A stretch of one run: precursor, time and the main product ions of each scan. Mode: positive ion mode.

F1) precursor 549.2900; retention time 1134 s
very strong, 50-100% at m/z 173.060.
strong, 15-50% at m/z 133.086.
medium, 4-15% at m/z 337.143 293.114 265.122 247.112 217.086 175.076 174.063 167.070 114.063.

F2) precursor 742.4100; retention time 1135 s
very strong, 50-100% at m/z 113.060.
strong, 15-50% at m/z 133.086 105.034.
medium, 4-15% at m/z 241.143 227.200 219.101 197.117 179.107 177.112 175.076 173.060 167.070 114.063.

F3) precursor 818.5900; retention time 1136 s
very strong, 50-100% at m/z 818.584 173.060.
strong, 15-50% at m/z 801.577 800.573 756.547 712.521 669.497 668.494 625.472 624.468 580.442 536.416 492.389 367.212 241.142 239.127 219.101 197.117 179.107 177.112 175.076 169.101.

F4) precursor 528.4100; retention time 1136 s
very strong, 50-100% at m/z 227.200 113.060.
strong, 15-50% at m/z 228.204 173.060 133.086.
medium, 4-15% at m/z 239.127 197.117 179.107 177.112 175.075 169.101 167.070 114.063.

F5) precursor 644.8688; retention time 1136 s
very strong, 50-100% at m/z 113.060.
strong, 15-50% at m/z 133.086 105.034.
medium, 4-15% at m/z 175.075 173.060 171.138 167.070 114.063.

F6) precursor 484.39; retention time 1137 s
very strong, 50-100% at m/z 227.200 133.086 113.060.
strong, 15-50% at m/z 228.204 173.059 105.034.
medium, 4-15% at m/z 241.143 239.127 197.117 179.106 177.112 175.075 171.138 169.101 167.070 151.112 117.091 114.063.

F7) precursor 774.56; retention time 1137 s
very strong, 50-100% at m/z 774.558 756.547 173.060.
strong, 15-50% at m/z 757.551 712.521 668.495 624.468 580.443 536.416 492.390 474.379 430.353 241.143 239.128 197.117 179.107 177.112 175.076 169.101 167.071.
medium, 4-15% at m/z 581.446 448.363.

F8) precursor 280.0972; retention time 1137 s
very strong, 50-100% at m/z 179.000 160.989 149.023.
strong, 15-50% at m/z 136.953 118.943 57.071.
medium, 4-15% at m/z 180.002 176.985 158.974 150.027 130.979 105.034 90.948 69.071.

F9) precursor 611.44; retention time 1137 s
very strong, 50-100% at m/z 227.201.
strong, 15-50% at m/z 355.070 285.010 228.204 175.075 173.060 133.086.
medium, 4-15% at m/z 356.070 299.062 285.112 243.101 241.144 239.128 239.096 219.101 197.117 197.096 179.107 177.112 169.101 167.070 151.112.

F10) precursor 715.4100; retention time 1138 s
very strong, 50-100% at m/z 227.200.
medium, 4-15% at m/z 241.143 228.204 219.101 197.117 175.075 173.060.

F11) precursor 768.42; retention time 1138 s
very strong, 50-100% at m/z 173.060.
strong, 15-50% at m/z 241.143 239.128 197.117 179.107 177.112 175.076 169.101 167.071.
medium, 4-15% at m/z 367.213 285.112 255.139 247.112 225.112 219.101 217.086 213.092 211.148 197.097 195.081 185.096 174.063.

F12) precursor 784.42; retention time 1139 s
very strong, 50-100% at m/z 345.170 173.060.
strong, 15-50% at m/z 301.144 285.111 273.150 255.138 241.143 239.128 237.128 227.143 219.101 217.086 215.107 211.148 197.117 197.096 195.081 179.107 177.112 175.076 169.101 167.071.

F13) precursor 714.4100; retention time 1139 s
very strong, 50-100% at m/z 227.200.
strong, 15-50% at m/z 255.138 241.143 175.075.
medium, 4-15% at m/z 345.169 301.144 256.141 239.128 219.101 197.117 179.107 173.060 151.112.

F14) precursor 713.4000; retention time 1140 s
very strong, 50-100% at m/z 255.138 241.143 219.101 197.117 175.075.
strong, 15-50% at m/z 345.170 301.143 256.141 239.128 179.107 173.060 151.112.
medium, 4-15% at m/z 327.159 273.150 237.128 227.144 211.148 209.133 177.112 176.079 169.101 167.071.

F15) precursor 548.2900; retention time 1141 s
very strong, 50-100% at m/z 173.060.
strong, 15-50% at m/z 167.070 133.086.
medium, 4-15% at m/z 337.143 293.114 265.122 247.112 241.143 239.128 217.086 197.117 197.096 185.096 179.107 177.112 175.076 174.063 169.101 153.091 151.112 149.060 114.063.

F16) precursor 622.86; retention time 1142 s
very strong, 50-100% at m/z 173.060 133.086.
strong, 15-50% at m/z 255.138 241.143 239.127 209.132 197.117 179.107 177.112 175.076 169.101 167.070 151.112.
medium, 4-15% at m/z 367.216 285.112 237.128 217.122 211.148 197.096 195.080 153.091 149.060.

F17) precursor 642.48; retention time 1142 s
very strong, 50-100% at m/z 642.478 173.060 133.086.
strong, 15-50% at m/z 624.468 448.363 285.112 241.142 239.127 227.200 197.117 195.080 179.107 177.112 175.076 169.101 167.071 151.112 149.060.
medium, 4-15% at m/z 625.471 367.213 217.086 197.096.

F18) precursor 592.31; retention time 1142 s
very strong, 50-100% at m/z 173.060 133.086.
strong, 15-50% at m/z 285.009 175.076 167.070.
medium, 4-15% at m/z 577.135 355.070 299.062 265.121 247.112 241.143 239.127 217.086 197.117 197.096 195.080 179.106 177.112 174.063 169.101 151.112 149.060.

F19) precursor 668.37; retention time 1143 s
very strong, 50-100% at m/z 113.060.
strong, 15-50% at m/z 175.075 133.086 105.034.
medium, 4-15% at m/z 255.138 241.143 239.127 219.101 197.117 173.060 167.070 114.063.

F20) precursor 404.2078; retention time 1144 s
very strong, 50-100% at m/z 121.065 105.070.
strong, 15-50% at m/z 69.034.
medium, 4-15% at m/z 147.065 129.055 122.068 111.044 106.074 93.070 83.050.

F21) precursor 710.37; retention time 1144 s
very strong, 50-100% at m/z 255.138.
strong, 15-50% at m/z 345.169 301.143 175.075 173.060.
medium, 4-15% at m/z 283.132 273.149 241.142 239.127 237.127 227.143 211.148 209.132 197.117 195.081 179.107 177.112 169.101 167.071 153.091 151.112 149.060.

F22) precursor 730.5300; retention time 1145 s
very strong, 50-100% at m/z 730.531 712.521 173.060.
strong, 15-50% at m/z 713.524 668.494 624.468 580.442 536.416 492.390 474.379 448.363 430.353 241.143 239.128 197.117 179.107 177.112 175.076 169.101 167.071.
medium, 4-15% at m/z 285.112 153.091.

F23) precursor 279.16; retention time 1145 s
very strong, 50-100% at m/z 179.000 149.023.
strong, 15-50% at m/z 160.989 136.953 118.943.
medium, 4-15% at m/z 180.002 177.005 176.985 158.974 150.027 105.034.

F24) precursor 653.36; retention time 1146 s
very strong, 50-100% at m/z 227.200.
medium, 4-15% at m/z 241.143 239.127 219.101 197.117 179.107 177.113 175.075 173.060 169.101 167.071.

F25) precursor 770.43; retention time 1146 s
very strong, 50-100% at m/z 113.060.
strong, 15-50% at m/z 173.060 133.086.
medium, 4-15% at m/z 239.128 179.107 177.112 175.076 169.101 167.071 153.091 114.063.

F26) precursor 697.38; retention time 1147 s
very strong, 50-100% at m/z 227.200.
strong, 15-50% at m/z 255.138 241.143 175.075 173.060.
medium, 4-15% at m/z 345.169 301.145 285.112 256.141 239.128 237.128 219.101 197.117 197.096 195.080 179.107 177.112 169.101 167.070 153.091 151.112 149.060.

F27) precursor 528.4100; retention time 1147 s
very strong, 50-100% at m/z 227.201 113.060.
strong, 15-50% at m/z 228.204 175.076 133.086.
medium, 4-15% at m/z 285.112 241.144 239.128 197.117 179.107 177.112 173.060 171.138 169.101 167.071 151.112 114.063.

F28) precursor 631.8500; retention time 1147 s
very strong, 50-100% at m/z 228.204 227.201 175.075 173.060 133.086.
strong, 15-50% at m/z 285.112 239.127 199.169 197.117 179.107 177.112 169.101 167.071 151.112 149.060.
medium, 4-15% at m/z 243.101 241.141 219.101 217.086 197.096 195.080 153.091.

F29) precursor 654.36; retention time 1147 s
very strong, 50-100% at m/z 227.200.
medium, 4-15% at m/z 241.143 239.128 228.204 219.101 197.117 179.107 175.075 173.060.

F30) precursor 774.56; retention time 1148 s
very strong, 50-100% at m/z 774.557 756.547 173.060.
strong, 15-50% at m/z 757.550 712.520 668.494 624.468 581.445 580.442 536.416 492.390 474.379 430.353 285.112 241.143 239.128 197.117 179.107 177.112 175.076 169.101 167.071.

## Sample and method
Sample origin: Theonella swinhoei
Acquired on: Q Exactive
Preparation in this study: Sponge extracts analysed by LC-MS on a Q Exactive; extraction phases and collision energy settings varied between runs.
Project: Theonella swinhoei (white chemotype)
